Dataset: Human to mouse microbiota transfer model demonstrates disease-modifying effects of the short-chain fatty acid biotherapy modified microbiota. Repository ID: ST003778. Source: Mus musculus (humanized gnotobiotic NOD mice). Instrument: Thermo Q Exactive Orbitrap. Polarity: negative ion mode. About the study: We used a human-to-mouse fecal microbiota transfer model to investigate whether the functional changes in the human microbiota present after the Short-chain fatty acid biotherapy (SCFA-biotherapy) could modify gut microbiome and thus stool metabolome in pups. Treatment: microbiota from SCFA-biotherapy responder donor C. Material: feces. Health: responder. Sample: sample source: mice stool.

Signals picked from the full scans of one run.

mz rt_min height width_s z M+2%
161.056 14.76 6.0e5 14 - -
302.087 14.76 3.5e5 29 - -
126.056 14.76 2.8e5 48 - -
241.035 14.78 8.6e5 20 - -
199.061 14.78 4.5e5 32 - -
153.055 14.78 3.6e5 27 - -
201.007 14.78 2.6e5 16 - -
287.077 14.79 2.2e6 33 1 -
325.035 14.79 5.0e5 16 - -
259.082 14.81 5.7e5 20 - -
312.120 14.81 4.3e5 11 - -
253.057 14.81 4.1e5 59 - -
501.095 14.81 3.9e5 21 - -
299.079 14.81 2.7e5 15 - -
125.001 14.81 2.6e5 21 - -
94.980 14.82 2.8e6 6 - -
146.030 14.82 1.1e6 9 - -
265.083 14.82 7.2e5 16 - -
181.014 14.82 7.2e5 20 - -
337.062 14.82 4.8e5 13 - -
354.104 14.82 4.0e5 16 - -
231.062 14.82 3.4e5 20 - -
453.171 14.82 2.9e5 10 - -
435.113 14.82 2.5e5 31 - -
271.057 14.84 1.2e6 15 - -
147.043 14.84 9.1e5 17 - -
415.183 14.84 7.6e5 41 - -
228.051 14.84 6.6e5 30 - -
290.101 14.84 5.4e5 26 - -
360.141 14.84 4.1e5 26 - -
306.119 14.84 4.0e5 25 - -
315.132 14.84 3.2e5 26 - -
420.133 14.84 2.7e5 17 - -
471.183 14.84 2.7e5 19 - -
244.014 14.84 2.5e5 27 - -
304.103 14.85 2.7e6 37 1 -
232.046 14.85 1.7e6 16 1 -
202.003 14.85 1.3e6 17 - -
361.123 14.85 5.6e5 27 - -
243.018 14.85 4.9e5 59 - -
488.161 14.85 4.4e5 15 - -
92.047 14.85 3.8e5 12 - -
137.024 14.85 3.2e5 29 - -
311.098 14.85 2.8e5 28 - -
389.167 14.85 2.8e5 17 - -
459.173 14.85 2.7e5 45 - -
215.056 14.87 2.8e6 20 1 -
152.059 14.87 2.4e6 17 - -
244.046 14.87 1.0e6 23 - -
329.110 14.87 6.7e5 16 - -
184.062 14.87 5.1e5 16 - -
270.109 14.87 4.8e5 17 - -
330.096 14.87 4.7e5 23 - -
287.035 14.87 3.4e5 17 - -
318.082 14.87 3.3e5 22 - -
315.081 14.89 2.6e6 13 1 11
150.023 14.89 1.6e6 18 - -
348.091 14.89 1.5e6 32 1 -
245.078 14.89 1.1e6 15 - -
301.053 14.89 1.0e6 16 - -
290.070 14.89 9.0e5 16 - -
303.071 14.89 8.8e5 26 - -
347.122 14.89 8.4e5 16 - -
276.072 14.89 6.8e5 36 - -
300.048 14.89 5.3e5 15 - -
257.125 14.89 4.8e5 14 - -
241.002 14.89 4.7e5 16 - -
280.049 14.89 3.2e5 14 - -
165.055 14.89 2.9e5 37 - -
213.051 14.89 2.6e5 19 - -
187.036 14.89 2.5e5 27 - -
326.109 14.90 2.7e6 34 - -
224.067 14.90 1.8e6 14 - -
335.146 14.90 6.2e5 15 - -
331.045 14.90 4.8e5 9 - -
297.146 14.90 4.7e5 10 - -
458.146 14.90 4.0e5 9 - -
356.098 14.90 3.1e5 19 - -
356.119 14.90 2.9e5 17 - -
219.061 14.90 2.5e5 21 - -
146.058 14.92 1.6e6 14 - -
246.061 14.92 1.2e6 37 - -
146.021 14.92 6.9e5 5 - -
280.092 14.92 5.9e5 27 - -
186.026 14.92 5.0e5 16 - -
319.066 14.92 4.0e5 18 - -
236.023 14.92 3.9e5 16 - -
447.173 14.92 3.1e5 42 - -
297.083 14.93 2.1e6 26 - -
184.001 14.93 1.2e6 15 - -
273.061 14.93 1.1e6 48 - -
310.057 14.93 3.8e5 9 - -
208.020 14.95 5.0e5 29 - -
204.088 14.95 3.4e5 16 - -
461.188 14.96 4.4e5 36 - -
327.113 14.96 4.1e5 35 - -
355.151 14.96 4.1e5 16 - -
280.105 14.96 3.5e5 21 - -
291.071 14.96 3.0e5 30 - -
290.087 14.98 7.6e5 27 - -
207.051 14.98 7.3e5 29 - -
266.089 14.98 7.0e5 16 - -
263.060 14.98 6.8e5 20 - -
188.104 14.98 4.9e5 16 - -
384.096 14.98 3.0e5 13 - -
486.089 14.98 2.9e5 16 - -
188.045 14.98 2.6e5 23 - -
188.068 14.98 2.6e5 19 - -
359.062 14.99 2.8e6 21 - -
94.980 14.99 2.6e6 7 - -
168.052 14.99 3.3e5 15 - -
94.030 14.99 3.1e5 14 - -
240.018 14.99 2.9e5 16 - -
364.064 14.99 2.7e5 21 - -
464.215 14.99 2.5e5 14 - -
167.044 15.01 6.9e5 15 - -
218.039 15.01 6.6e5 22 - -
219.051 15.01 5.8e5 40 - -
240.097 15.01 3.6e5 8 - -
240.077 15.01 3.4e5 13 - -
271.141 15.02 2.3e6 28 1 -
152.072 15.02 9.0e5 14 - -
155.035 15.02 3.7e5 60 - -
283.105 15.02 3.5e5 26 - -
296.161 15.02 2.9e5 14 - -
248.023 15.02 2.7e5 22 - -
430.229 15.02 2.7e5 20 - -
291.120 15.02 2.6e5 35 - -
141.017 15.04 1.4e6 23 - -
308.099 15.04 1.2e6 23 1 -
199.025 15.04 9.9e5 25 - -
227.039 15.04 6.8e5 19 - -
229.035 15.04 6.7e5 23 - -
347.157 15.04 5.1e5 15 - -
317.148 15.04 5.0e5 16 - -
360.065 15.04 4.4e5 18 - -
173.093 15.04 3.4e5 17 - -
245.028 15.04 3.1e5 21 - -
114.028 15.04 2.9e5 23 - -
124.040 15.05 2.1e6 23 1 -
144.078 15.05 8.0e5 14 - -
223.028 15.05 3.9e5 20 - -
442.120 15.05 3.6e5 14 - -
298.086 15.05 2.5e5 27 - -
143.035 15.07 2.4e6 50 1 -
153.017 15.07 7.8e5 17 - -
196.061 15.07 7.7e5 19 - -
302.055 15.07 7.1e5 16 - -
127.051 15.07 5.8e5 15 - -
261.060 15.07 3.0e5 54 - -
487.166 15.07 2.8e5 6 - -
269.114 15.07 2.7e5 11 - -
325.125 15.08 1.4e6 11 1 -
381.102 15.08 6.1e5 14 - -
236.078 15.08 5.1e5 22 - -
360.122 15.08 4.7e5 10 - -
378.103 15.08 3.1e5 18 - -
414.199 15.08 2.7e5 54 - -
321.079 15.08 2.7e5 27 - -
519.155 15.08 2.6e5 17 - -
242.151 15.08 2.6e5 16 - -
162.041 15.10 2.9e5 14 - -
160.061 15.11 1.6e6 21 - -
149.045 15.11 1.2e6 47 - -
332.146 15.11 7.5e5 30 1 -
286.060 15.11 5.6e5 27 - -
262.093 15.11 4.6e5 17 - -
85.029 15.11 4.1e5 18 - -
95.014 15.11 3.3e5 26 - -
404.168 15.11 2.7e5 22 - -
314.087 15.11 2.6e5 11 - -
141.004 15.11 2.6e5 16 - -
357.142 15.13 1.0e6 20 - -
247.093 15.13 9.9e5 23 - -
216.036 15.13 4.9e5 14 - -
274.056 15.13 4.8e5 23 - -
371.157 15.13 4.4e5 20 - -
269.088 15.13 4.3e5 22 - -
125.024 15.13 4.2e5 58 - -
433.182 15.13 3.6e5 14 - -
388.147 15.13 3.3e5 24 - -
142.996 15.13 2.7e5 16 - -
260.125 15.14 2.8e6 14 1 -
245.066 15.14 6.8e5 22 - -
158.046 15.14 6.7e5 21 - -
290.045 15.14 3.5e5 25 - -
397.074 15.14 2.5e5 16 - -
405.115 15.16 8.5e5 19 - -
373.160 15.16 6.6e5 14 - -
310.069 15.16 6.3e5 14 - -
312.094 15.16 5.8e5 16 1 -
87.008 15.16 5.8e5 47 - -
176.056 15.16 3.1e5 23 - -
283.264 15.16 2.8e5 25 - -
377.131 15.16 2.6e5 10 - -
193.017 15.16 2.5e5 18 - -
258.061 15.16 2.5e5 45 - -
191.056 15.17 1.0e6 26 - -
185.045 15.17 6.0e5 21 - -
241.094 15.19 8.5e5 16 - -
